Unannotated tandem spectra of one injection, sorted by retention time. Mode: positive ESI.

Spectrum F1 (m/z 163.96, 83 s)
145.95 = 35, 142.98 = 44, 137.97 = 40, 136.95 = 33, 134.97 = 40
133.98 = 87, 128.96 = 45, 124.97 = 87, 120.94 = 29, 117.49 = 40
116.94 = 30, 106.96 = 100, 97.96 = 37, 88.95 = 40

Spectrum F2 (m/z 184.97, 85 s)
175.00 = 31, 156.96 = 31, 142.99 = 62, 140.97 = 31, 134.94 = 52
133.98 = 100, 125.47 = 33, 124.97 = 60, 115.97 = 64, 106.97 = 33
104.71 = 31, 98.46 = 37, 97.96 = 34, 57.18 = 41

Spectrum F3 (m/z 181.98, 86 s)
178.95 = 27, 163.95 = 25, 142.99 = 31, 137.06 = 27, 136.95 = 23
133.98 = 100, 132.56 = 26, 118.93 = 23, 116.97 = 23, 116.93 = 38
114.97 = 26, 106.96 = 24, 97.96 = 25, 97.94 = 21

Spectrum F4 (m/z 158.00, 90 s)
142.99 = 31, 134.94 = 37, 134.48 = 30, 133.98 = 87, 125.47 = 29
124.98 = 57, 122.96 = 32, 117.93 = 32, 116.93 = 100, 116.47 = 65
106.99 = 31, 106.50 = 38, 106.23 = 30, 97.96 = 51

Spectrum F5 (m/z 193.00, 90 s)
178.93 = 50, 160.91 = 42, 158.97 = 46, 157.00 = 47, 152.95 = 49
151.04 = 49, 134.95 = 100, 134.94 = 46, 132.90 = 34, 118.07 = 57
116.93 = 48, 114.95 = 32, 71.36 = 52, 68.32 = 54

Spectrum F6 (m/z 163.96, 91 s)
163.96 = 23, 145.95 = 26, 142.98 = 27, 140.96 = 23, 133.98 = 25
125.47 = 23, 116.93 = 26, 115.97 = 35, 111.96 = 23, 106.96 = 100
97.99 = 23, 97.96 = 25, 88.95 = 42, 58.46 = 26

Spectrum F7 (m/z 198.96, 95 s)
176.97 = 30, 174.97 = 100, 168.05 = 16, 156.96 = 45, 156.52 = 17
148.94 = 17, 140.96 = 27, 138.95 = 40, 135.94 = 15, 120.95 = 30
101.96 = 16, 77.45 = 15, 52.76 = 20, 52.00 = 19

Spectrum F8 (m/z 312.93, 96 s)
312.94 = 21, 299.89 = 24, 295.92 = 21, 294.92 = 100, 278.90 = 24
277.90 = 23, 276.91 = 75, 273.39 = 24, 269.91 = 23, 258.90 = 45
254.40 = 22, 248.89 = 21, 223.87 = 24, 136.51 = 25

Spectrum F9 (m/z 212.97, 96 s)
170.96 = 49, 156.98 = 51, 152.95 = 43, 145.95 = 45, 142.99 = 100
138.94 = 45, 134.95 = 45, 130.93 = 43, 126.48 = 58, 124.97 = 58
117.07 = 49, 115.97 = 92, 106.96 = 59, 88.95 = 57

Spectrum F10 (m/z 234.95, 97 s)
234.96 = 71, 216.95 = 29, 203.02 = 28, 200.96 = 29, 200.92 = 32
199.94 = 36, 198.93 = 100, 188.94 = 30, 176.08 = 30, 173.93 = 30
154.95 = 36, 133.98 = 35, 132.90 = 32, 96.93 = 37

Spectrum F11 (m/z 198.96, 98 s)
176.98 = 100, 174.97 = 99, 158.97 = 91, 157.97 = 30, 156.96 = 67
150.95 = 32, 142.96 = 30, 138.95 = 60, 134.74 = 31, 131.97 = 34
120.95 = 46, 115.98 = 32, 78.18 = 34, 68.46 = 30

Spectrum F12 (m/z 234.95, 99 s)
234.95 = 100, 216.94 = 50, 201.92 = 25, 194.91 = 25, 194.46 = 26
173.95 = 34, 168.93 = 33, 161.28 = 25, 160.91 = 25, 148.95 = 25
125.01 = 25, 120.95 = 28, 83.26 = 25, 64.07 = 27

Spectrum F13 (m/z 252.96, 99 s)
236.94 = 25, 234.95 = 100, 222.48 = 12, 216.94 = 54, 199.92 = 19
198.92 = 66, 185.94 = 13, 183.93 = 15, 182.95 = 16, 180.92 = 14
167.86 = 14, 117.94 = 13, 110.97 = 12, 105.05 = 14

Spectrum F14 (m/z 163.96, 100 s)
154.95 = 22, 153.98 = 20, 142.99 = 34, 137.90 = 25, 133.98 = 100
124.97 = 37, 116.93 = 38, 115.97 = 29, 107.96 = 28, 97.96 = 27
89.95 = 23, 88.95 = 30, 67.05 = 20, 58.12 = 29

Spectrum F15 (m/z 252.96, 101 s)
239.41 = 19, 236.95 = 29, 235.94 = 42, 234.95 = 88, 216.94 = 42
207.39 = 24, 199.94 = 20, 199.93 = 32, 198.92 = 100, 182.93 = 21
181.41 = 24, 138.96 = 21, 133.98 = 22, 58.95 = 19

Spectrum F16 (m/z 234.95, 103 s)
234.96 = 78, 216.95 = 47, 214.93 = 32, 200.91 = 31, 198.93 = 100
182.99 = 31, 182.91 = 32, 177.92 = 31, 175.53 = 31, 168.92 = 40
165.08 = 31, 138.97 = 56, 136.95 = 39, 124.97 = 32

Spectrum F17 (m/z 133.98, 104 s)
133.97 = 100, 124.97 = 36, 122.95 = 26, 120.94 = 36, 118.96 = 37
116.93 = 49, 115.97 = 42, 97.96 = 69, 88.95 = 56, 85.46 = 40
58.04 = 12

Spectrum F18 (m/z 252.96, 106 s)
252.96 = 30, 234.95 = 100, 222.42 = 12, 216.94 = 37, 212.92 = 15
198.96 = 14, 198.93 = 35, 183.92 = 13, 180.92 = 12, 142.37 = 12
141.00 = 13, 131.97 = 13, 127.94 = 15, 69.31 = 18

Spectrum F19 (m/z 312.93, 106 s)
302.92 = 43, 295.92 = 47, 294.92 = 56, 286.90 = 40, 276.90 = 100
273.37 = 41, 261.90 = 39, 260.93 = 41, 258.90 = 51, 235.42 = 48
211.89 = 50, 210.43 = 43, 194.06 = 38, 118.95 = 41

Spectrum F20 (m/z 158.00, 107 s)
143.48 = 42, 142.98 = 65, 136.95 = 52, 134.94 = 100, 134.47 = 49
133.98 = 95, 124.98 = 89, 106.97 = 46, 97.96 = 75, 90.25 = 41
88.95 = 61, 71.00 = 40, 53.30 = 45, 51.25 = 57

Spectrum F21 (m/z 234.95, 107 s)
231.93 = 24, 218.94 = 24, 216.94 = 100, 198.95 = 21, 192.94 = 19
182.92 = 21, 176.94 = 21, 176.90 = 21, 168.92 = 22, 140.77 = 20
122.95 = 19, 82.20 = 21, 79.06 = 27, 64.07 = 19

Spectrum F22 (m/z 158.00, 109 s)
152.95 = 24, 142.98 = 51, 134.94 = 42, 133.98 = 100, 125.47 = 19
124.97 = 44, 116.93 = 39, 115.97 = 45, 113.15 = 18, 110.96 = 21
107.32 = 20, 106.96 = 32, 98.46 = 17, 97.96 = 37

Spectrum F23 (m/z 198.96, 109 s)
174.97 = 100, 168.94 = 22, 165.95 = 23, 158.97 = 28, 156.96 = 75
153.64 = 22, 140.96 = 35, 138.95 = 65, 122.95 = 26, 120.96 = 38
116.98 = 27, 107.01 = 28, 53.40 = 28, 49.93 = 26

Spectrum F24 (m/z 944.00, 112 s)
944.17 = 7, 944.01 = 100, 935.91 = 49, 931.71 = 17, 921.98 = 15
879.03 = 29, 693.50 = 30, 687.96 = 11, 432.28 = 22, 393.86 = 40
68.02 = 5

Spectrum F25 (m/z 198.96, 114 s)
196.90 = 24, 194.99 = 25, 174.97 = 100, 170.96 = 24, 158.96 = 29
156.96 = 53, 150.96 = 24, 140.95 = 87, 138.95 = 66, 136.95 = 27
131.99 = 25, 121.96 = 23, 120.95 = 44, 106.99 = 25

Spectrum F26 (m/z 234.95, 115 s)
234.96 = 39, 216.94 = 66, 212.95 = 32, 200.92 = 25, 199.96 = 31
198.93 = 100, 185.92 = 26, 180.92 = 40, 178.92 = 32, 177.16 = 24
156.97 = 31, 128.94 = 25, 72.45 = 26, 56.04 = 26

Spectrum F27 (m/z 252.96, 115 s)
252.96 = 37, 236.95 = 26, 235.94 = 29, 234.95 = 100, 216.94 = 83
210.92 = 19, 200.92 = 47, 199.93 = 27, 198.93 = 76, 194.90 = 20
182.21 = 19, 180.96 = 18, 180.93 = 31, 49.26 = 20

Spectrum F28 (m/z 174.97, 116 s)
174.97 = 100, 172.97 = 16, 158.97 = 48, 156.96 = 76, 142.84 = 16
140.97 = 23, 139.95 = 22, 138.95 = 47, 134.94 = 17, 125.47 = 17
122.54 = 17, 120.96 = 52, 93.88 = 19, 59.59 = 17

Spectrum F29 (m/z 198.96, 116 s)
176.98 = 28, 174.97 = 100, 173.98 = 21, 160.14 = 19, 159.98 = 19
156.97 = 69, 154.98 = 20, 145.95 = 25, 140.96 = 38, 138.96 = 28
134.94 = 27, 129.95 = 19, 107.43 = 20, 89.58 = 19

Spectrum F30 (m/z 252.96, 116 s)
252.96 = 29, 236.96 = 39, 235.98 = 27, 234.99 = 33, 234.95 = 100
217.92 = 20, 216.93 = 42, 208.93 = 20, 198.93 = 48, 187.91 = 20
180.92 = 30, 167.91 = 21, 148.92 = 21, 82.63 = 20

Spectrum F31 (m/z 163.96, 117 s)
146.45 = 37, 138.95 = 47, 134.98 = 46, 133.98 = 100, 124.97 = 52
115.97 = 33, 114.63 = 35, 112.41 = 33, 106.97 = 34, 98.96 = 35
95.98 = 31, 94.16 = 33, 94.07 = 33, 88.96 = 35

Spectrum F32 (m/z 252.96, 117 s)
252.96 = 21, 236.96 = 21, 235.95 = 14, 234.95 = 100, 217.93 = 22
216.94 = 36, 213.92 = 25, 208.93 = 16, 200.92 = 23, 199.93 = 14
198.92 = 54, 181.94 = 14, 167.92 = 13, 74.64 = 14

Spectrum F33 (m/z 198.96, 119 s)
194.99 = 16, 174.98 = 75, 166.99 = 15, 158.96 = 28, 156.97 = 96
154.95 = 16, 138.95 = 100, 134.94 = 19, 122.95 = 24, 120.94 = 21
116.81 = 17, 77.59 = 22, 52.69 = 16, 47.30 = 20

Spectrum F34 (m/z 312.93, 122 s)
312.93 = 29, 295.93 = 25, 294.92 = 60, 287.90 = 23, 276.91 = 51
263.92 = 25, 258.90 = 100, 252.92 = 22, 224.06 = 22, 214.44 = 25
206.90 = 25, 170.01 = 21, 144.66 = 22, 121.49 = 31

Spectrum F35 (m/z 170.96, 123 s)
163.95 = 47, 150.02 = 43, 146.98 = 45, 135.94 = 46, 134.94 = 77
134.49 = 55, 133.98 = 96, 116.93 = 100, 116.47 = 58, 115.97 = 83
114.88 = 52, 114.60 = 49, 106.96 = 61, 49.48 = 40

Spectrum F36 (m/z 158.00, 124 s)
150.90 = 34, 142.98 = 81, 137.96 = 30, 136.94 = 32, 134.99 = 31
134.97 = 32, 134.94 = 32, 133.98 = 32, 111.96 = 46, 106.96 = 100
98.95 = 38, 89.45 = 32, 88.95 = 32, 56.46 = 30

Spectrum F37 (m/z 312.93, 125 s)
294.92 = 33, 282.37 = 27, 276.91 = 100, 260.90 = 22, 258.90 = 20
245.38 = 22, 227.88 = 26, 224.88 = 20, 221.89 = 19, 214.93 = 23
188.91 = 28, 161.40 = 24, 130.77 = 21, 115.40 = 23

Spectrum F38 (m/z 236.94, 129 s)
236.94 = 37, 234.96 = 100, 217.96 = 34, 216.93 = 51, 208.93 = 52
202.72 = 46, 198.93 = 38, 182.91 = 49, 180.92 = 32, 178.92 = 31
152.96 = 38, 139.99 = 44, 139.95 = 30, 129.35 = 31

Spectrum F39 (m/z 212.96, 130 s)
194.91 = 54, 170.96 = 50, 154.95 = 57, 150.04 = 53, 143.99 = 66
143.49 = 55, 142.98 = 94, 135.98 = 52, 124.97 = 100, 115.97 = 84
106.97 = 55, 93.04 = 51, 89.95 = 59, 88.95 = 56

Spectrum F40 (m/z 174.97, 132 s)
174.97 = 100, 158.97 = 23, 156.96 = 84, 150.96 = 30, 140.96 = 21
138.95 = 77, 134.94 = 46, 134.48 = 24, 133.98 = 23, 124.97 = 54
120.95 = 54, 115.97 = 52, 100.85 = 27, 89.46 = 24

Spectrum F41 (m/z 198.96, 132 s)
180.92 = 45, 176.98 = 48, 174.98 = 97, 158.97 = 46, 157.96 = 43
156.97 = 41, 152.96 = 45, 138.95 = 100, 134.94 = 50, 116.93 = 39
108.49 = 38, 94.14 = 41, 74.76 = 45, 55.98 = 40

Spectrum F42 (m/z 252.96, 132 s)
236.95 = 25, 234.95 = 100, 216.94 = 53, 210.92 = 26, 198.93 = 51
196.36 = 19, 183.91 = 34, 156.97 = 31, 151.27 = 22, 136.85 = 26
116.05 = 22, 115.53 = 22, 82.72 = 19, 61.98 = 21

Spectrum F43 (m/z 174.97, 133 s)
175.01 = 48, 174.97 = 74, 173.47 = 44, 157.01 = 36, 156.96 = 76
138.95 = 100, 124.97 = 57, 120.95 = 92, 120.94 = 52, 107.97 = 39
106.97 = 33, 96.29 = 38, 69.56 = 31, 61.91 = 33

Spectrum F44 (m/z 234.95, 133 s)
234.95 = 100, 212.93 = 48, 208.93 = 49, 204.94 = 53, 198.93 = 90
197.99 = 52, 183.91 = 76, 180.92 = 85, 168.97 = 49, 168.93 = 91
152.11 = 41, 96.16 = 56, 86.45 = 45, 63.15 = 51

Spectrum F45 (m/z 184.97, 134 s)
163.44 = 38, 142.98 = 48, 138.96 = 33, 136.95 = 34, 134.98 = 33
133.98 = 84, 125.02 = 36, 124.97 = 100, 122.97 = 32, 116.93 = 54
115.97 = 53, 106.96 = 58, 97.96 = 45, 87.83 = 42

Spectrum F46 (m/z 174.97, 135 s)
174.98 = 36, 163.97 = 14, 162.98 = 13, 158.97 = 24, 156.96 = 100
155.46 = 17, 140.95 = 22, 138.95 = 37, 133.98 = 14, 124.98 = 14
120.94 = 19, 117.00 = 14, 107.96 = 13, 89.85 = 15

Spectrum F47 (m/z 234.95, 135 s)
234.95 = 54, 216.94 = 49, 212.93 = 39, 209.93 = 36, 203.93 = 33
200.95 = 30, 198.93 = 100, 189.95 = 33, 183.91 = 32, 167.91 = 33
161.96 = 40, 156.88 = 31, 148.02 = 27, 119.21 = 31

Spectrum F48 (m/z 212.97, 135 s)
212.92 = 42, 188.98 = 30, 171.42 = 39, 155.46 = 29, 154.97 = 30
143.00 = 35, 142.98 = 30, 133.98 = 100, 124.97 = 47, 115.97 = 66
107.46 = 33, 106.96 = 59, 97.96 = 41, 57.06 = 36

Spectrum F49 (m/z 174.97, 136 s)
174.97 = 52, 165.47 = 18, 156.96 = 64, 152.90 = 18, 142.99 = 19
140.96 = 33, 138.95 = 100, 133.98 = 23, 125.97 = 19, 123.95 = 19
122.95 = 27, 97.96 = 22, 88.95 = 17, 45.31 = 18

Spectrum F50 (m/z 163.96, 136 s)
145.95 = 34, 138.96 = 41, 134.98 = 34, 134.94 = 39, 134.48 = 35
133.98 = 100, 130.01 = 34, 124.97 = 94, 115.97 = 51, 106.96 = 38
97.49 = 33, 89.95 = 37, 88.95 = 48, 50.96 = 40

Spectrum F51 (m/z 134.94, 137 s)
134.99 = 53, 134.94 = 45, 127.47 = 47, 125.48 = 52, 124.97 = 100
122.94 = 11, 120.94 = 49, 116.93 = 39, 106.98 = 72, 106.96 = 54
97.96 = 62, 71.02 = 49

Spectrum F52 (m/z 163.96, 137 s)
142.99 = 32, 135.02 = 30, 134.97 = 23, 134.48 = 31, 134.04 = 25
133.98 = 100, 126.48 = 28, 125.97 = 24, 124.97 = 33, 117.21 = 29
106.96 = 37, 97.96 = 28, 89.95 = 26, 72.23 = 26

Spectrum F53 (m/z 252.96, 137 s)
252.95 = 33, 239.95 = 18, 236.95 = 19, 235.95 = 46, 234.95 = 100
222.92 = 14, 216.94 = 39, 212.90 = 15, 208.93 = 15, 201.93 = 15
200.92 = 18, 198.93 = 49, 180.92 = 20, 170.92 = 14

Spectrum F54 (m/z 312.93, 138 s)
294.92 = 100, 291.40 = 29, 290.89 = 31, 278.91 = 41, 276.90 = 57
273.89 = 30, 269.42 = 29, 263.88 = 33, 262.92 = 31, 258.90 = 56
253.05 = 35, 225.23 = 34, 217.97 = 40, 107.09 = 30

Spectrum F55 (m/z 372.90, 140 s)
372.87 = 45, 370.92 = 40, 354.88 = 98, 346.92 = 51, 337.88 = 50
336.87 = 73, 318.87 = 100, 316.38 = 47, 299.86 = 50, 284.41 = 53
278.91 = 42, 275.38 = 40, 270.43 = 40, 199.07 = 41

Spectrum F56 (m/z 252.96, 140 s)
236.95 = 40, 235.96 = 23, 234.95 = 100, 234.91 = 17, 217.94 = 18
216.94 = 39, 208.92 = 45, 205.42 = 16, 200.92 = 35, 198.93 = 84
184.89 = 16, 180.92 = 31, 174.47 = 15, 160.91 = 19

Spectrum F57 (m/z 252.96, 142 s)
236.95 = 26, 235.95 = 32, 234.95 = 100, 219.89 = 17, 218.93 = 29
216.94 = 81, 199.87 = 16, 198.93 = 31, 190.91 = 19, 181.90 = 17
179.91 = 17, 141.95 = 15, 131.47 = 15, 109.69 = 18

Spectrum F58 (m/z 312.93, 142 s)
309.87 = 31, 299.90 = 25, 294.91 = 100, 276.91 = 49, 269.92 = 35
258.89 = 44, 251.91 = 28, 250.91 = 50, 229.10 = 25, 227.42 = 36
216.95 = 25, 215.89 = 35, 150.25 = 25, 62.53 = 29

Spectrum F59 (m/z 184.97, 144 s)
163.96 = 45, 156.96 = 33, 142.98 = 62, 140.96 = 31, 133.98 = 100
132.28 = 24, 124.97 = 74, 116.93 = 32, 115.96 = 82, 106.96 = 37
103.50 = 25, 97.96 = 40, 88.96 = 49, 53.04 = 23

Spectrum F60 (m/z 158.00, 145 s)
142.98 = 28, 137.50 = 32, 134.98 = 43, 134.94 = 53, 134.09 = 28
133.98 = 100, 124.98 = 96, 116.93 = 96, 116.47 = 30, 115.97 = 28
106.96 = 56, 99.96 = 30, 88.95 = 47, 50.30 = 28

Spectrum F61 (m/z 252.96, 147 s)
252.95 = 49, 236.95 = 40, 235.95 = 43, 234.95 = 97, 216.94 = 100
213.93 = 24, 213.43 = 24, 208.93 = 33, 198.93 = 74, 160.28 = 23
156.97 = 39, 141.03 = 25, 98.34 = 22, 67.06 = 29

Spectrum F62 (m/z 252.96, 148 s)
236.94 = 32, 234.95 = 100, 227.94 = 20, 216.94 = 55, 208.93 = 21
206.95 = 21, 201.92 = 21, 200.94 = 27, 199.92 = 31, 198.93 = 83
180.92 = 36, 168.92 = 20, 158.93 = 22, 68.40 = 21

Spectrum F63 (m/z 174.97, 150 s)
174.97 = 100, 156.96 = 92, 140.85 = 25, 139.95 = 25, 138.95 = 57
133.99 = 25, 133.97 = 34, 124.97 = 26, 122.95 = 27, 120.94 = 43
116.93 = 39, 115.97 = 22, 106.97 = 30, 90.80 = 24

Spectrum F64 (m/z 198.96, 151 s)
198.95 = 17, 176.98 = 23, 175.97 = 19, 174.97 = 100, 157.96 = 45
156.96 = 53, 140.96 = 21, 138.95 = 73, 122.95 = 22, 120.95 = 41
117.52 = 17, 85.11 = 19, 70.69 = 22, 62.30 = 17

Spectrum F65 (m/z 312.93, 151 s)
312.93 = 31, 296.93 = 43, 294.92 = 50, 277.92 = 48, 276.90 = 100
263.90 = 65, 261.96 = 35, 259.89 = 60, 258.89 = 48, 253.92 = 33
237.88 = 28, 215.05 = 35, 203.92 = 32, 135.09 = 28

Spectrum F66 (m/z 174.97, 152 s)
174.97 = 71, 173.46 = 26, 156.96 = 100, 152.94 = 23, 136.98 = 28
134.94 = 24, 124.97 = 29, 116.97 = 22, 107.49 = 22, 106.96 = 27
100.27 = 23, 99.00 = 24, 98.46 = 27, 50.81 = 32

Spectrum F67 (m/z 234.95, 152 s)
234.95 = 100, 234.66 = 26, 232.94 = 30, 216.94 = 24, 200.93 = 60
198.93 = 69, 193.46 = 24, 192.97 = 23, 180.92 = 39, 178.92 = 24
175.91 = 28, 140.33 = 25, 138.77 = 26, 136.97 = 23

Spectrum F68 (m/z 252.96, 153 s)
252.95 = 33, 239.94 = 18, 234.95 = 100, 216.94 = 71, 212.92 = 19
208.93 = 21, 200.93 = 23, 199.93 = 18, 198.93 = 40, 185.49 = 19
174.88 = 21, 172.20 = 18, 168.93 = 25, 118.57 = 18

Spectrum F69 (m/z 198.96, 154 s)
174.97 = 67, 158.97 = 60, 156.96 = 100, 152.95 = 31, 140.96 = 67
139.94 = 32, 138.96 = 92, 122.94 = 38, 122.85 = 45, 121.01 = 31
120.95 = 92, 78.81 = 34, 74.48 = 40, 62.49 = 30

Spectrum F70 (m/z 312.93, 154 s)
295.91 = 48, 294.92 = 100, 290.90 = 30, 278.95 = 32, 276.91 = 63
260.89 = 36, 258.90 = 48, 249.90 = 30, 242.93 = 33, 240.90 = 48
225.89 = 34, 195.81 = 39, 97.62 = 29, 44.97 = 31

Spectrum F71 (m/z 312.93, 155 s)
302.84 = 47, 290.92 = 47, 278.92 = 36, 276.90 = 87, 270.42 = 36
260.91 = 49, 259.87 = 35, 258.90 = 100, 251.92 = 50, 243.91 = 45
241.89 = 35, 222.89 = 47, 212.30 = 36, 170.92 = 39

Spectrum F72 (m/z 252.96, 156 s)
234.95 = 92, 221.06 = 26, 218.94 = 33, 216.94 = 100, 213.40 = 23
203.91 = 22, 200.92 = 28, 199.93 = 22, 198.93 = 74, 197.92 = 23
164.46 = 23, 95.10 = 26, 76.09 = 24, 53.02 = 23

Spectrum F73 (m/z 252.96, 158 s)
252.95 = 23, 237.92 = 22, 236.95 = 35, 234.95 = 100, 230.93 = 21
221.92 = 21, 217.95 = 22, 216.94 = 83, 198.93 = 79, 191.95 = 22
186.43 = 23, 180.92 = 35, 156.99 = 21, 156.96 = 22

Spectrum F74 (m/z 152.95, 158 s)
152.95 = 32, 135.94 = 38, 134.94 = 32, 133.98 = 62, 116.93 = 100
97.88 = 49, 49.61 = 17, 45.03 = 39

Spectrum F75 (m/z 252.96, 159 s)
239.94 = 14, 237.94 = 13, 235.93 = 24, 234.98 = 18, 234.95 = 100
234.41 = 13, 221.40 = 13, 218.45 = 15, 216.94 = 29, 198.93 = 31
180.92 = 15, 161.10 = 13, 150.92 = 16, 121.56 = 13

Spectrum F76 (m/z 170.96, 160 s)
164.46 = 47, 156.96 = 34, 154.95 = 31, 152.95 = 65, 143.48 = 32
142.98 = 44, 134.94 = 100, 133.98 = 40, 121.06 = 37, 117.92 = 32
116.94 = 39, 116.94 = 30, 115.98 = 39, 92.36 = 40

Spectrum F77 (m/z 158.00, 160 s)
152.95 = 25, 136.00 = 25, 133.98 = 100, 125.47 = 31, 124.97 = 88
116.93 = 31, 115.97 = 24, 106.96 = 25, 106.50 = 25, 99.96 = 24
98.46 = 23, 89.45 = 29, 88.95 = 22, 87.62 = 23

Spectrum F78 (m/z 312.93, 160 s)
297.90 = 32, 296.91 = 100, 294.92 = 69, 286.38 = 29, 283.89 = 29
276.90 = 66, 268.91 = 27, 260.91 = 27, 258.89 = 37, 237.14 = 31
234.43 = 29, 231.92 = 28, 194.44 = 29, 144.54 = 36

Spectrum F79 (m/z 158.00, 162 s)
152.96 = 29, 142.98 = 100, 138.95 = 36, 134.97 = 33, 133.98 = 58
125.97 = 30, 124.98 = 73, 116.93 = 61, 116.47 = 30, 115.97 = 32
106.96 = 75, 97.96 = 86, 89.95 = 28, 50.07 = 28

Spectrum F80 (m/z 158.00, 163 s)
151.99 = 35, 142.98 = 43, 134.98 = 37, 134.94 = 48, 133.98 = 100
125.47 = 29, 124.98 = 38, 115.97 = 44, 107.97 = 31, 107.46 = 29
106.96 = 51, 97.03 = 28, 55.20 = 29, 52.80 = 31

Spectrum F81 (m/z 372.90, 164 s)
372.90 = 36, 354.89 = 86, 336.87 = 48, 320.87 = 37, 320.37 = 49
318.92 = 41, 318.87 = 100, 308.86 = 43, 299.91 = 47, 297.89 = 43
270.52 = 39, 237.85 = 38, 162.14 = 49, 149.14 = 36

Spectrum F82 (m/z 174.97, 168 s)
174.98 = 100, 159.96 = 40, 157.96 = 34, 156.96 = 70, 145.42 = 32
140.96 = 65, 138.95 = 86, 122.94 = 34, 120.96 = 32, 99.12 = 29
89.45 = 39, 88.95 = 36, 52.99 = 41, 47.45 = 31

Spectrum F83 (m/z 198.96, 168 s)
176.97 = 22, 174.97 = 100, 174.06 = 21, 158.97 = 20, 156.96 = 66
140.96 = 29, 138.95 = 32, 134.94 = 24, 122.95 = 36, 120.95 = 22
76.42 = 25, 72.51 = 21, 60.81 = 21, 51.92 = 24

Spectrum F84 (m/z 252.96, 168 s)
252.95 = 69, 236.94 = 44, 234.95 = 100, 218.94 = 44, 216.94 = 71
199.92 = 26, 198.93 = 65, 195.88 = 28, 186.79 = 29, 185.89 = 26
169.95 = 27, 167.94 = 28, 146.97 = 27, 116.98 = 26

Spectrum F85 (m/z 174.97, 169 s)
174.97 = 100, 172.98 = 29, 158.97 = 37, 156.96 = 98, 147.11 = 29
140.96 = 51, 138.95 = 91, 134.94 = 34, 134.48 = 33, 124.97 = 37
119.98 = 26, 91.20 = 24, 73.07 = 26, 55.89 = 25

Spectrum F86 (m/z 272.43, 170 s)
269.92 = 37, 234.94 = 40, 231.09 = 34, 216.95 = 100, 215.89 = 48
208.93 = 42, 208.67 = 38, 207.88 = 38, 204.41 = 41, 203.91 = 37
198.93 = 34, 194.90 = 38, 160.94 = 41, 156.21 = 43

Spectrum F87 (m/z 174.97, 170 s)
174.97 = 75, 156.96 = 100, 155.46 = 24, 152.95 = 42, 139.95 = 44
138.95 = 48, 136.97 = 25, 133.98 = 24, 124.99 = 21, 124.97 = 40
120.95 = 31, 118.94 = 23, 97.96 = 27, 94.45 = 29

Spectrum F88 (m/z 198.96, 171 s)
176.98 = 50, 176.00 = 25, 175.00 = 20, 174.97 = 100, 158.96 = 28
157.96 = 42, 156.96 = 27, 156.96 = 73, 148.97 = 19, 140.96 = 23
140.94 = 20, 138.96 = 26, 120.95 = 25, 111.26 = 20

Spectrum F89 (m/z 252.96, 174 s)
234.95 = 100, 216.97 = 21, 216.94 = 43, 211.94 = 21, 208.93 = 37
200.92 = 29, 199.93 = 25, 198.93 = 77, 194.90 = 20, 164.98 = 24
163.96 = 21, 151.11 = 20, 138.97 = 21, 128.51 = 21

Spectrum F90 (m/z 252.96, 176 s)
252.95 = 43, 239.92 = 21, 234.95 = 90, 232.95 = 22, 230.94 = 21
216.94 = 100, 200.93 = 24, 199.92 = 21, 199.43 = 22, 198.93 = 80
187.49 = 21, 180.84 = 22, 165.78 = 26, 121.06 = 27

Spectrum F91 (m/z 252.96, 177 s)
252.97 = 19, 252.95 = 22, 234.95 = 100, 216.93 = 69, 212.92 = 17
199.92 = 17, 198.93 = 59, 193.96 = 20, 182.94 = 17, 182.71 = 18
180.91 = 26, 178.82 = 19, 176.90 = 19, 138.95 = 17

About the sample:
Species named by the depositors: Actinomyces
Instrument: maXis
Data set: ICBG Stuffs Upload
Keywords: proteomics
Repository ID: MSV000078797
